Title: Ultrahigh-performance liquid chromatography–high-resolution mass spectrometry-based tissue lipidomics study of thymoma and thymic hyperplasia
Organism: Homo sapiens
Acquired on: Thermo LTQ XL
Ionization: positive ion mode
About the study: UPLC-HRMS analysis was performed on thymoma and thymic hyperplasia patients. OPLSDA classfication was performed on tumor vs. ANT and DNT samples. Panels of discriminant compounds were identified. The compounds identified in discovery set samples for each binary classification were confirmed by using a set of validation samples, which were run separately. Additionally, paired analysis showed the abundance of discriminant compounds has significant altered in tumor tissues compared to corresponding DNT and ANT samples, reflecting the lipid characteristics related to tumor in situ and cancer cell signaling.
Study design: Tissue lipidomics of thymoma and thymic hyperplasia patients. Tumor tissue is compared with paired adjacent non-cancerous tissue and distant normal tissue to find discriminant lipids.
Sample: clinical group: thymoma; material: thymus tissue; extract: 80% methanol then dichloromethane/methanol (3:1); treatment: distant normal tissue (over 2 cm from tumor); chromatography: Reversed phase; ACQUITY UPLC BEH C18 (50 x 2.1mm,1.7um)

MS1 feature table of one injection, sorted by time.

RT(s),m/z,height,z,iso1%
1021,196.741,1.1e4,-,-
1021,212.446,9.6e3,-,-
1022,905.751,7.4e4,1,56
1022,874.872,6.4e4,1,63
1022,900.892,4.1e4,1,64
1022,902.766,3.6e4,1,30
1022,198.630,3.4e4,-,-
1022,102.981,3.3e4,-,-
1022,896.715,2.5e4,1,36
1022,875.889,2.3e4,-,-
1022,918.806,1.3e4,-,-
1022,883.773,1.2e4,1,80
1022,196.666,1.0e4,-,-
1022,601.468,1.0e4,-,-
1022,882.788,8.7e3,-,-
1022,755.161,8.0e3,-,-
1022,103.316,4.7e4,-,-
1022,196.746,4.5e4,-,-
1022,853.723,3.6e4,1,56
1022,856.774,3.1e4,1,61
1022,944.822,1.4e4,-,-
1022,196.826,1.2e4,-,-
1022,601.452,1.1e4,-,-
1023,198.639,2.0e4,-,-
1023,228.149,5.8e3,-,-
1024,429.355,1.1e4,-,-
1024,212.149,7.3e3,-,-
1024,766.690,6.0e3,-,-
1025,978.845,1.7e4,1,89
1025,198.636,1.2e4,-,-
1025,708.508,8.0e3,-,-
1025,267.982,5.3e3,-,-
1026,836.795,8.7e3,-,-
1026,780.741,6.8e3,-,-
1026,223.148,6.1e3,-,-
1026,352.247,4.7e3,-,-
1026,807.762,4.1e3,-,-
1026,196.669,3.3e3,-,-
1027,894.756,1.2e4,-,-
1027,750.731,4.9e3,-,-
1027,268.075,3.5e3,-,-
1028,145.169,3.2e4,-,-
1028,980.860,1.9e4,1,66
1028,867.739,1.6e4,1,56
1028,841.722,1.0e4,1,78
1028,101.871,7.7e3,-,-
1028,793.709,5.9e3,-,-
1028,815.708,4.9e3,-,-
1028,176.106,4.2e3,-,-
1028,857.695,3.5e3,-,-
1029,893.753,1.2e4,-,-
1029,909.726,4.4e3,-,-
1029,618.273,3.9e3,-,-
1029,128.070,3.8e3,-,-
1029,166.086,3.8e3,-,-
1029,146.081,3.4e3,-,-
1029,118.122,3.4e3,-,-
1030,324.216,5.1e4,-,-
1030,117.138,3.6e4,-,-
1030,436.340,3.3e4,1,23
1030,942.844,2.8e4,1,72
1030,228.989,6.0e3,-,-
1030,116.106,5.6e3,-,-
1030,464.371,4.9e3,-,-
1030,909.805,4.7e3,-,-
1030,338.341,3.6e3,-,-
1030,855.810,3.5e3,-,-
1030,158.117,3.5e3,-,-
1031,829.724,8.7e3,1,79
1031,928.856,7.3e3,-,-
1031,158.963,6.8e3,-,-
1031,100.075,4.3e3,-,-
1032,100.538,6.6e4,-,-
1032,113.107,6.1e3,-,-
1033,121.124,9.2e3,-,-
1033,930.896,8.9e3,-,-
1033,806.720,7.3e3,-,-
1033,220.039,3.3e3,-,-
1034,103.205,5.9e4,-,-
1034,902.708,1.3e4,-,-
1035,876.861,4.7e4,1,49
1035,876.712,3.9e4,1,69
1035,933.853,3.7e4,1,21
1035,876.899,3.1e4,1,67
1035,876.932,2.4e4,1,62
1035,902.745,2.4e4,-,-
1035,876.699,2.0e4,1,63
1035,902.916,1.9e4,1,60
1035,876.602,1.1e4,3,200
1035,903.686,8.2e3,-,-
1035,100.761,6.2e3,-,-
1035,907.767,6.7e4,1,65
1035,903.849,5.7e4,1,60
1035,103.540,4.7e4,-,-
1035,196.743,3.8e4,-,-
1035,877.863,2.9e4,1,53
1035,198.628,2.1e4,-,-
1035,854.794,1.6e4,-,-
1035,618.263,1.1e4,-,-
1035,986.905,1.0e4,-,-
1035,222.419,8.7e3,-,-
1035,877.183,8.2e3,2,156
1035,577.472,8.0e3,-,-
1035,219.328,7.6e3,-,-
1035,241.511,6.7e3,-,-
1035,961.894,6.3e3,-,-
1035,190.823,6.3e3,-,-
1035,222.542,4.5e3,-,-
1036,897.727,3.9e4,1,41
1036,855.739,3.4e4,1,85
1036,103.316,3.3e4,-,-
1036,923.741,3.2e4,1,60
1036,219.203,3.1e4,2,21
1036,283.741,3.0e4,-,-
1036,225.707,2.4e4,2,29
1036,219.454,1.7e4,-,-
1036,794.506,1.6e4,-,-
1036,198.625,1.6e4,-,-
1036,966.034,1.3e4,-,-
1036,429.351,1.3e4,-,-
1036,225.957,1.3e4,-,-
1036,946.838,1.1e4,-,-
1036,905.803,1.1e4,-,-
1036,920.822,1.0e4,1,76
1036,577.487,9.2e3,-,-
1036,577.431,8.1e3,-,-
1036,212.699,8.0e3,-,-
1036,198.619,5.5e3,-,-
1037,273.493,2.4e4,-,-
1037,931.877,1.4e4,-,-
1037,871.713,1.2e4,1,74
1037,196.824,9.3e3,-,-
1037,933.785,6.9e3,-,-
1037,196.664,6.6e3,-,-
1037,1111.631,5.0e3,-,-
1037,577.452,4.7e3,-,-
1038,826.775,7.0e4,1,19
1038,882.757,5.3e4,1,33
1038,858.789,4.7e4,1,56
1038,196.744,3.1e4,-,-
1038,877.648,1.2e4,3,93
1038,603.490,1.0e4,-,-
1038,960.891,9.9e3,-,-
1038,198.634,7.9e3,-,-
1038,1142.248,6.0e3,-,-
1038,604.502,5.1e3,-,-
1039,832.774,2.9e4,1,50
1039,851.752,1.3e4,-,-
1039,885.806,1.2e4,1,69
1040,196.749,1.8e4,-,-
1040,603.478,4.6e3,-,-
1041,784.750,1.1e4,1,64
1041,531.348,5.3e3,-,-
1041,201.008,4.8e3,-,-
1042,829.722,7.7e3,1,49
1042,198.621,4.0e3,-,-
1043,860.805,1.6e4,1,61
1043,121.120,9.7e3,-,-
1043,869.753,7.9e3,-,-
1043,925.801,3.6e3,-,-
1044,834.788,1.2e4,1,60
1044,895.770,9.8e3,-,-
1044,478.290,9.7e3,-,-
1044,700.525,5.0e3,-,-
1044,832.736,4.5e3,-,-
1044,492.402,3.4e3,-,-
1045,944.859,2.9e4,1,64
1045,894.834,1.4e4,-,-
1045,942.843,9.0e3,-,-
1045,870.754,7.5e3,1,63
1045,808.772,6.8e3,1,75
1045,930.875,5.9e3,-,-
1045,888.835,5.5e3,1,81
1045,862.821,5.4e3,-,-
1045,836.806,3.8e3,-,-
1045,914.850,3.2e3,-,-
1046,778.762,5.5e3,-,-
1046,908.860,5.0e3,1,83
1046,873.728,3.6e3,-,-
1046,180.080,3.4e3,-,-
1047,857.754,1.2e4,1,71
1047,134.986,4.5e3,-,-
1048,882.836,2.1e4,1,23
1050,935.799,1.2e4,1,59
1050,951.773,4.8e3,-,-
1050,986.912,3.8e3,-,-
1050,139.049,3.4e3,-,-
1051,106.543,6.5e3,-,-
1052,956.861,7.9e4,1,65
1052,103.429,5.4e4,-,-
1052,103.540,3.1e4,-,-
1052,925.757,1.9e4,1,59
1052,982.876,8.9e3,1,82
1052,121.119,7.6e3,-,-
1052,880.850,7.2e3,-,-
1052,905.900,6.1e3,-,-
1052,988.924,4.8e3,1,96
1052,226.461,4.2e3,-,-
1052,822.787,3.6e3,-,-
1053,103.653,7.6e4,-,-
1053,909.784,6.0e4,1,58
1053,103.764,4.1e4,-,-
1053,883.770,3.4e4,1,54
1053,984.890,1.5e4,1,61
1053,196.740,1.2e4,-,-
1053,961.899,7.9e3,1,78
1053,226.211,6.5e3,-,-
1053,952.778,3.4e3,-,-
1053,888.870,3.4e3,-,-
1053,219.707,3.2e3,-,-
1054,100.873,1.6e4,-,-
1054,196.744,1.4e4,-,-
1054,905.862,1.4e4,-,-
1054,899.745,9.5e3,1,59
1054,876.778,6.1e3,-,-
1054,948.855,4.8e3,1,91
1054,502.290,3.6e3,-,-
1054,848.803,3.4e3,-,-
1054,886.818,1.5e4,1,47
1054,198.628,7.3e3,-,-
1055,860.804,1.7e4,1,73
1055,970.875,4.5e3,-,-
1055,812.780,4.2e3,1,65
1055,618.243,4.1e3,-,-
1056,914.849,3.8e3,1,56
1057,786.766,2.1e4,1,53
1057,888.834,7.1e3,1,74
1057,198.621,3.9e3,-,-
1057,201.008,3.4e3,-,-
1058,760.750,1.0e4,1,61
1059,892.830,5.4e4,1,64
1059,918.845,4.4e4,1,60
1059,946.876,1.9e4,1,60
1059,862.819,1.3e4,1,59
1059,836.803,9.9e3,1,61
1059,890.849,5.3e3,1,69
1059,868.820,4.6e3,-,-
1060,478.290,7.3e3,-,-
1063,885.784,7.2e3,1,84
1064,806.792,6.1e3,1,61
1066,937.815,7.2e3,1,52
1066,1012.922,4.8e3,-,-
1067,958.876,7.2e4,1,60
1067,103.653,1.6e4,-,-
1067,984.890,1.3e4,1,85
1067,103.764,4.8e3,-,-
1068,986.907,2.3e4,1,62
1068,937.881,4.9e3,-,-
1068,927.773,4.7e3,1,69
1069,100.762,2.9e4,-,-
1069,100.874,1.5e4,-,-
1069,911.798,1.4e4,1,52
1069,103.877,8.4e3,-,-
1073,814.797,4.1e3,-,-
1073,840.813,3.6e3,-,-
1075,864.834,6.5e3,-,-
